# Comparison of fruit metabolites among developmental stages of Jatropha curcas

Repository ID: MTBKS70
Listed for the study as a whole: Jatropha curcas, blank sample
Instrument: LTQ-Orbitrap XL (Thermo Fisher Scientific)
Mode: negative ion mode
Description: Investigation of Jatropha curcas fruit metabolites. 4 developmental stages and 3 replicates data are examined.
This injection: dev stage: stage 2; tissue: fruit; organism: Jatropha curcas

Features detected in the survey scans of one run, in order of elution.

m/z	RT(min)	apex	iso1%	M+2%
310.140	6.91	2.5e5	-	-
261.019	6.91	2.5e5	-	-
215.032	6.91	2.0e5	-	-
321.013	6.91	1.9e5	-	-
482.101	6.91	1.9e5	-	-
425.004	6.91	1.8e5	-	-
440.928	6.91	1.6e5	-	-
271.069	6.91	1.5e5	-	-
221.962	6.91	1.2e5	-	-
379.135	6.94	1.0e6	-	-
353.156	6.94	9.5e5	15	-
347.193	6.94	8.8e5	-	-
522.201	6.94	5.3e5	-	-
551.181	6.94	4.6e5	21	-
383.166	6.94	3.5e5	-	-
528.165	6.94	3.4e5	27	-
207.059	6.94	3.2e5	-	-
697.210	6.94	2.5e5	27	-
299.061	6.94	2.3e5	-	-
399.025	6.94	2.2e5	-	-
875.324	6.94	2.2e5	35	-
393.062	6.94	2.2e5	-	-
263.088	6.94	2.0e5	-	-
347.109	6.94	2.0e5	-	-
147.030	6.94	1.9e5	-	-
659.393	6.94	1.8e5	34	-
394.107	6.94	1.6e5	28	-
251.077	6.94	1.6e5	-	-
257.054	6.94	1.4e5	-	-
781.224	6.94	1.4e5	38	-
395.059	6.94	1.2e5	-	-
438.930	6.94	1.1e5	-	-
558.175	6.94	1.0e5	-	-
403.108	6.96	8.6e5	-	-
389.129	6.96	6.6e5	18	-
485.198	6.96	3.5e5	-	-
185.020	6.96	2.1e5	-	-
419.103	6.96	1.9e5	-	-
1178.427	6.96	1.7e5	60	-
207.014	6.96	1.2e5	-	-
